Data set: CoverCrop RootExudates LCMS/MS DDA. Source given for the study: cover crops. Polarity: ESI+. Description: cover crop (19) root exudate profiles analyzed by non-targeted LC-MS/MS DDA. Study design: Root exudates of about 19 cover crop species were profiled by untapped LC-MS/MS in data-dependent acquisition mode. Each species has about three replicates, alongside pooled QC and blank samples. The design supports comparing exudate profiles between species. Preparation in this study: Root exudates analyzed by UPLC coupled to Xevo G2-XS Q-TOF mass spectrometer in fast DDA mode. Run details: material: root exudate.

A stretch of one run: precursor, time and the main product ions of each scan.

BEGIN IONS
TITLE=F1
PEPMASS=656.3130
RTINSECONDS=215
138.0891 5
146.0622 3
166.0936 3
173.0917 3
285.1739 3
457.2433 47
458.2403 7
458.2570 9
638.3200 100
639.3193 29
END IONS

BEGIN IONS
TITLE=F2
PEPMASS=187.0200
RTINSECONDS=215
91.0562 68
103.0526 24
105.0669 22
115.0553 72
118.0632 37
142.0676 67
144.0824 100
145.0736 46
158.0982 27
171.0945 40
END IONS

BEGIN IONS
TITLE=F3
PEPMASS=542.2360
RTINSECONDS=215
127.0393 6
286.1792 5
332.1860 13
362.1956 26
363.1995 7
380.2068 100
380.2303 9
381.2063 17
381.2225 5
410.2394 16
END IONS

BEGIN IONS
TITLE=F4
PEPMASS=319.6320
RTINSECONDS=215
110.0974 14
118.0660 15
120.0811 9
135.0700 15
136.0758 8
138.0889 27
138.0980 17
146.0605 17
220.0949 16
238.1089 100
END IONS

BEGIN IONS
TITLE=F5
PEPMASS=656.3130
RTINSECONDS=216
138.0907 6
166.0867 5
173.0993 3
311.1375 3
457.2435 50
458.2425 10
458.2600 6
480.1830 3
638.3172 100
639.3233 37
END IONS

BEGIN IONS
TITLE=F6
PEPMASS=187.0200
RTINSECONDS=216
115.0543 100
116.0542 20
118.0678 41
131.0321 19
141.0808 19
142.0668 46
143.0752 25
144.0816 17
145.0730 38
145.0864 20
END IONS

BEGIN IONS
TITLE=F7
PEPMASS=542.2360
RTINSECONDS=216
114.0543 5
286.1864 5
316.1920 6
332.1868 9
362.1970 21
380.2086 100
381.2121 16
392.1842 5
428.2514 4
524.2129 7
END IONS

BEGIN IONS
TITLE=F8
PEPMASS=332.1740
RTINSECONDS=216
88.0386 26
101.0572 14
116.0359 28
134.0451 18
134.0518 14
156.1025 57
157.0494 100
174.0779 30
228.1610 31
274.1659 23
END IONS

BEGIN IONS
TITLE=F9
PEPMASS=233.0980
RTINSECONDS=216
119.0597 100
119.0667 31
120.0643 7
131.0296 5
131.0591 22
133.0679 4
145.0769 12
160.0355 5
175.0376 5
188.1355 5
END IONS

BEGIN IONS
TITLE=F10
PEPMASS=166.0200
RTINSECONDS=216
65.0425 24
77.0394 46
103.0569 21
107.0723 17
121.0298 100
139.0577 41
140.0478 50
151.0638 26
152.0592 55
152.0690 18
END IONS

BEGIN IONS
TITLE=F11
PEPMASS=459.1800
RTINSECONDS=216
70.0660 26
120.0795 21
136.0742 28
136.0837 19
146.0605 100
157.1021 27
162.0547 20
185.1643 19
230.1196 21
286.1065 32
END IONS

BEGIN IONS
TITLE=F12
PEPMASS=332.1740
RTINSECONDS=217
88.0400 26
101.0600 27
116.0325 30
134.0452 18
156.1032 59
157.0505 100
174.0748 19
250.1065 28
251.1058 23
274.1655 28
END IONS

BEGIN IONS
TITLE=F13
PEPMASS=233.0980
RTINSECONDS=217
70.0667 11
119.0602 100
119.0683 20
131.0354 14
131.0611 11
134.0984 11
145.0788 13
146.0927 10
152.0695 15
160.0384 17
END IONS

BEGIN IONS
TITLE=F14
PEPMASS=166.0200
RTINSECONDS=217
65.0402 22
77.0378 29
109.0487 18
109.0554 14
121.0247 21
140.0499 47
140.0582 18
149.0226 19
151.0593 22
152.0629 100
END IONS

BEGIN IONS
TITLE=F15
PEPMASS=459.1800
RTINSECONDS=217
70.0650 31
146.0592 100
146.0683 49
157.0977 36
162.0569 28
165.0549 31
185.0966 32
275.1440 28
286.1118 58
459.1858 41
END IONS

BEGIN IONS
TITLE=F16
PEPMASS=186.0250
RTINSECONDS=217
76.0341 14
102.0309 25
102.0375 56
103.0547 15
104.0273 100
115.0530 22
130.0301 93
130.0665 21
131.0485 14
133.0286 15
END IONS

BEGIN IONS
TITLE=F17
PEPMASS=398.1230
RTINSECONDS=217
114.0896 7
114.0991 5
149.0242 86
150.0256 4
174.0778 100
175.0797 10
200.0732 3
207.0661 39
208.0703 5
380.1842 3
END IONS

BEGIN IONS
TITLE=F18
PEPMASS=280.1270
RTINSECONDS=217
93.0710 27
105.0685 29
107.0517 34
139.0864 37
140.0305 76
140.0394 100
152.1191 57
201.0503 55
202.0488 92
202.0602 36
END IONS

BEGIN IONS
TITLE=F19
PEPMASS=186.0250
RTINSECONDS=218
102.0375 50
103.0549 41
104.0275 100
105.0337 14
128.0496 15
130.0262 31
130.0335 47
130.0642 46
133.0292 20
144.0454 20
END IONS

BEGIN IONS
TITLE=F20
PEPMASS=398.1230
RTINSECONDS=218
114.0923 6
119.0345 2
121.0276 3
149.0236 75
150.0294 7
157.0512 2
174.0781 100
175.0823 5
207.0661 30
381.2000 5
END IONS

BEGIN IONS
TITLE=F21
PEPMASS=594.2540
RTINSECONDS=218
102.0552 31
120.0831 100
146.0520 19
146.0612 29
226.0977 20
256.0817 44
265.1222 38
298.1805 21
330.1028 23
577.2027 22
END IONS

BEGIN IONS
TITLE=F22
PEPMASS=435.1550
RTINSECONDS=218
149.0318 45
207.0690 87
232.0613 62
261.1266 62
261.1433 68
273.0992 74
273.1153 62
280.1700 51
331.1383 100
418.1640 56
END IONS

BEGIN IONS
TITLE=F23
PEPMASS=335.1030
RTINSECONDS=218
103.0575 9
131.0464 21
131.0574 13
149.0275 10
155.0336 16
200.0690 12
232.0647 12
253.1259 11
260.0912 100
261.0970 18
END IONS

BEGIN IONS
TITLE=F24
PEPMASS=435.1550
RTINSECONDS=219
149.0254 78
207.0644 78
261.1297 82
273.1017 100
276.1104 49
319.1366 38
331.1352 41
331.1510 39
346.1506 38
373.1873 41
END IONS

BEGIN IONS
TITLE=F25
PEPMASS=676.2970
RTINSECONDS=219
114.0584 24
174.0791 16
300.1137 17
318.1164 34
318.1268 17
336.1386 22
526.2759 31
544.2669 29
544.2942 15
676.3008 100
END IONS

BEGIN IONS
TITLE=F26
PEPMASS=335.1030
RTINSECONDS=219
103.0516 6
103.0574 6
120.0855 8
131.0447 14
131.0519 23
196.0616 11
214.0882 13
232.0624 8
260.0929 100
261.0946 7
END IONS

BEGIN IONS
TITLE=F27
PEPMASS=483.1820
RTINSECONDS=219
96.0538 11
114.0642 32
114.0919 16
184.0722 14
207.0664 11
210.1435 11
210.1545 14
215.1145 100
340.2603 10
357.2853 9
END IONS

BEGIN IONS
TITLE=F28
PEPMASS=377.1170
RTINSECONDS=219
114.0667 42
146.0932 30
174.0571 10
186.0542 19
186.0656 9
204.0316 6
232.0615 100
233.0592 12
236.1451 5
359.1814 5
END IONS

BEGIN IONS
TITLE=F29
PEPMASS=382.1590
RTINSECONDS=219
112.1158 23
121.0303 53
149.0249 100
149.0323 28
158.0576 20
193.0518 90
207.0625 39
208.1338 33
244.1511 19
251.0919 92
END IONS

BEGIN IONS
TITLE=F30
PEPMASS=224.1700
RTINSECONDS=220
79.0549 15
81.0686 4
83.0880 11
91.0606 4
107.0835 5
107.0890 4
124.1133 100
125.1198 5
141.0669 7
142.0711 7
END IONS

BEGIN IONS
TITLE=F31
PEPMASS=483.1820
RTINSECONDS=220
96.0563 12
104.1068 9
114.0673 37
114.0923 11
149.0226 19
184.0720 21
210.1482 14
215.1144 100
357.2870 11
467.3347 14
END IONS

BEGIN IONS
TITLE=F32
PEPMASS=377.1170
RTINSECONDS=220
114.0667 38
146.0923 27
174.0571 9
186.0531 14
186.0709 4
204.0273 7
232.0607 100
233.0702 7
248.1347 3
345.1223 3
END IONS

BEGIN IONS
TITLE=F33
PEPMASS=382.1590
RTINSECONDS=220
112.1163 28
121.0291 67
126.0537 34
149.0242 100
193.0519 95
207.0660 72
208.1361 58
251.0839 27
251.0957 58
364.1830 32
END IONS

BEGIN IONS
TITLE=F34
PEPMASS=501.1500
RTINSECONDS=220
149.0236 100
166.0882 19
182.0844 18
200.0926 40
207.0664 62
210.0770 40
246.0995 19
339.1210 19
417.1316 64
465.1534 69
END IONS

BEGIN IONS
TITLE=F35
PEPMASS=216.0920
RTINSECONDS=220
55.0532 32
83.0825 35
83.0880 84
88.0415 26
115.0624 28
128.0493 25
134.0615 25
135.0630 100
172.1147 21
199.0307 22
END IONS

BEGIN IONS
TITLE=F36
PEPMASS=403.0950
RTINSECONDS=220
172.1091 28
186.0624 11
229.0703 57
232.0599 43
232.0714 9
233.0647 9
287.1133 100
288.1149 8
307.1023 19
313.1212 9
END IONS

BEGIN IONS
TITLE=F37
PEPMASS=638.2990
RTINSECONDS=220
138.0922 28
146.0616 11
294.1936 13
376.0947 14
457.2477 100
458.2501 14
475.0094 11
596.8130 11
599.3269 17
638.3015 93
END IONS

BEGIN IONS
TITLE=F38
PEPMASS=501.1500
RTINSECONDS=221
149.0240 100
200.0945 24
207.0637 49
207.0733 32
210.0802 29
339.1253 31
417.1306 83
465.1510 84
465.1677 31
483.1738 30
END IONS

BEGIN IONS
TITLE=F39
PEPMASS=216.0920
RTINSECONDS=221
83.0866 100
88.0388 16
89.0492 12
128.0652 10
132.0787 14
135.0639 25
159.1014 12
172.1113 14
198.0568 11
199.0319 20
END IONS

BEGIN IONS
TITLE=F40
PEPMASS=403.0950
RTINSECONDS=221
172.1071 15
172.1141 6
186.0603 11
226.1062 6
229.0677 51
232.0618 44
287.1103 100
288.1122 10
307.1033 8
313.1288 8
END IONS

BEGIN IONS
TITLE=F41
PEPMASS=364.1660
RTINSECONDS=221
149.0260 49
157.0487 49
157.0563 40
201.0559 47
219.0596 30
219.0685 32
264.1318 39
282.1335 100
347.1627 32
364.1668 51
END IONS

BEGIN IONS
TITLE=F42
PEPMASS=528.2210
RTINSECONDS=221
70.0670 15
114.0659 26
130.0845 44
238.1094 22
256.1193 100
274.1302 32
370.1510 15
396.2034 28
406.1744 37
420.1871 11
END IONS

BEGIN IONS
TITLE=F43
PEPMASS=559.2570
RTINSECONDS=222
225.1354 11
242.1650 83
270.1613 67
279.1785 14
281.1284 11
298.1565 100
299.1576 21
317.2010 10
409.2068 10
426.2473 15
END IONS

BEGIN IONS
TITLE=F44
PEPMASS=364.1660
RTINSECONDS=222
100.1108 44
129.0727 44
173.0622 48
201.0549 65
206.0788 47
219.0684 66
247.0618 56
282.1370 100
346.1688 55
364.1680 95
END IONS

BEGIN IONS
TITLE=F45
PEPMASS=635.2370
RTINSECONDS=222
207.1463 96
265.1207 80
292.1203 80
342.2072 95
455.2333 100
462.5588 81
492.7220 85
528.2392 88
618.4125 82
619.1591 98
END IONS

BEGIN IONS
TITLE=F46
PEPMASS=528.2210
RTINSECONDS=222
127.0435 7
128.0681 9
130.0890 26
238.1056 11
256.1194 100
274.1267 18
388.1618 13
396.2045 15
406.1693 24
406.1849 9
END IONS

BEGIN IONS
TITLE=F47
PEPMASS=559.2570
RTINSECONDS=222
129.1022 16
242.1651 97
242.1799 19
270.1604 86
271.1684 24
298.1571 100
299.1623 18
426.2530 21
427.2590 20
559.2499 19
END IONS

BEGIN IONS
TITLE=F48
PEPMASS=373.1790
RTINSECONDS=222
86.0958 49
101.0248 30
135.0801 36
141.0734 40
196.1420 37
197.1288 76
215.0500 100
215.0627 49
242.1475 53
314.1837 40
END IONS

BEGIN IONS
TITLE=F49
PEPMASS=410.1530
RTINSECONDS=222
112.1115 11
126.0553 11
127.0382 7
144.0643 13
149.0240 45
226.1440 16
244.1566 17
392.1726 100
393.1701 17
410.1516 6
END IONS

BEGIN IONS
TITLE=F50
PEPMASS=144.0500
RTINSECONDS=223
77.0388 32
91.0576 20
103.0530 20
115.0538 100
115.0606 42
117.0622 20
117.0751 19
127.0547 99
128.0531 14
130.0723 14
END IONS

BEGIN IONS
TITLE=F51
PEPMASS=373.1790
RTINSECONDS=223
86.0941 73
86.1003 51
149.0321 39
165.0658 54
197.1265 67
215.0491 100
215.0591 54
242.1545 58
268.1544 51
292.1237 46
END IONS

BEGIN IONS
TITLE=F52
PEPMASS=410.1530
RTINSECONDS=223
112.1122 12
144.0648 24
149.0251 43
162.0770 8
226.1431 22
244.1535 14
244.1640 8
392.1699 100
393.1653 7
393.1816 14
END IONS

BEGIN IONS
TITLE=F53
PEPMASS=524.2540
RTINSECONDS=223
100.1107 100
182.1004 70
200.0994 39
301.1518 78
348.2028 31
362.2300 60
390.6968 30
412.6711 29
506.1949 32
507.1825 33
END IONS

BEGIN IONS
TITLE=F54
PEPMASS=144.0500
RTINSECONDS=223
77.0386 26
77.0460 13
91.0530 19
91.0587 14
103.0531 36
115.0542 100
127.0536 67
128.0501 19
129.0591 14
142.0643 16
END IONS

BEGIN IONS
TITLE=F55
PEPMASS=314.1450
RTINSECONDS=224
69.0464 4
134.0941 5
135.0811 5
151.0035 4
180.1023 12
232.0959 6
250.1158 5
254.1539 28
299.1521 100
300.1580 7
END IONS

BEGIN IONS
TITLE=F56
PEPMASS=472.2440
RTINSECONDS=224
89.0605 48
99.0445 39
114.0942 61
133.0856 100
149.0235 82
186.0543 59
207.0641 46
227.1764 49
261.1379 42
455.2914 33
END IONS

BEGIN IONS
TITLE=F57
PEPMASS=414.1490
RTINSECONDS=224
104.1135 15
116.0698 13
149.0239 100
150.0284 13
160.0389 23
174.0575 73
184.0717 26
190.0757 18
216.0663 15
246.0801 15
END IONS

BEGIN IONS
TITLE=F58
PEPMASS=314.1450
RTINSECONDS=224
151.0037 8
180.1043 16
206.1192 8
232.0943 10
233.0977 6
250.1097 11
254.1542 28
296.1115 6
299.1523 100
300.1536 11
END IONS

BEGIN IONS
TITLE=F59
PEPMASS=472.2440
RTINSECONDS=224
89.0584 86
99.0461 51
111.0451 52
114.0931 55
133.0858 100
149.0226 57
186.0593 31
207.0694 30
261.1317 37
455.1920 48
END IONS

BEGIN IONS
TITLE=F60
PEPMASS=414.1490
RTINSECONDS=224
104.1071 22
149.0242 100
160.0377 29
174.0552 80
175.0606 17
184.0672 17
184.0751 39
216.0622 11
306.1631 12
332.1201 12
END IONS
